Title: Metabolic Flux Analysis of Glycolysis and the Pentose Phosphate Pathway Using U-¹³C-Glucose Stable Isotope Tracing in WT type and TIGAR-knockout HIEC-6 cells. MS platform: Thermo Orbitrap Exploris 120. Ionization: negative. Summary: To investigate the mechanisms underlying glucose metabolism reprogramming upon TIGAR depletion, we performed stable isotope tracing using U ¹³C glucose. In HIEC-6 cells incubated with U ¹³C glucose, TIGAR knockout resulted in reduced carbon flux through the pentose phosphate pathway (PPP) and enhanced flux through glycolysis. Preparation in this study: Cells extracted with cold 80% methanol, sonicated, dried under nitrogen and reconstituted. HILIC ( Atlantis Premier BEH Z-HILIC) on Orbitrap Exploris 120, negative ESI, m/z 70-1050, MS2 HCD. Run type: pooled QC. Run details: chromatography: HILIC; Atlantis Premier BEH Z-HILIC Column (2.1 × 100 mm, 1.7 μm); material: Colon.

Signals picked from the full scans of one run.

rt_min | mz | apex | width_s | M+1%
3.74 | 181.0717 | 2.0e5 | 2 | -
3.74 | 192.0336 | 1.5e5 | 3 | 7
3.74 | 253.1445 | 1.4e5 | 35 | 13
3.74 | 221.1548 | 5.6e4 | 3 | 13
3.74 | 164.0928 | 4.3e4 | 2 | -
3.74 | 269.1394 | 4.1e4 | 3 | 13
3.74 | 190.1084 | 3.9e4 | 2 | -
3.74 | 287.9943 | 3.9e4 | 6 | 16
3.74 | 282.1194 | 3.6e4 | 1 | -
3.74 | 245.9844 | 3.1e4 | 3 | -
3.74 | 222.0302 | 3.0e4 | 1 | -
3.74 | 294.9030 | 2.8e4 | 7 | -
3.74 | 199.0724 | 2.7e4 | 2 | -
3.74 | 265.0750 | 2.6e4 | 2 | -
3.74 | 172.0980 | 2.4e4 | 4 | -
3.75 | 298.1295 | 1.2e5 | 6 | 13
3.75 | 239.0596 | 1.0e5 | 16 | -
3.75 | 280.1554 | 6.9e4 | 10 | 17
3.75 | 254.1398 | 5.7e4 | 20 | 14
3.75 | 224.0271 | 4.9e4 | 15 | -
3.75 | 178.9837 | 2.7e4 | 6 | -
3.75 | 195.1390 | 2.5e4 | 6 | -
3.75 | 392.8799 | 2.5e4 | 6 | -
3.76 | 261.9785 | 6.5e4 | 6 | 11
3.76 | 225.0250 | 4.1e4 | 16 | -
3.77 | 248.9588 | 7.1e4 | 3 | -
3.77 | 249.1496 | 4.4e4 | 7 | 17
3.77 | 230.0103 | 2.4e4 | 5 | -
3.78 | 232.9852 | 4.0e4 | 4 | -
3.78 | 193.0870 | 3.0e4 | 14 | -
3.78 | 196.9943 | 8.1e4 | 5 | -
3.78 | 172.9579 | 8.0e4 | 7 | -
3.78 | 196.0726 | 2.9e4 | 3 | -
3.79 | 236.9531 | 1.7e5 | 6 | -
3.79 | 154.9474 | 1.2e5 | 7 | -
3.79 | 211.0823 | 7.0e4 | 3 | -
3.79 | 171.9469 | 4.9e4 | 3 | -
3.79 | 272.8831 | 4.0e4 | 6 | -
3.79 | 287.0522 | 3.5e4 | 3 | -
3.79 | 237.9524 | 2.7e4 | 6 | -
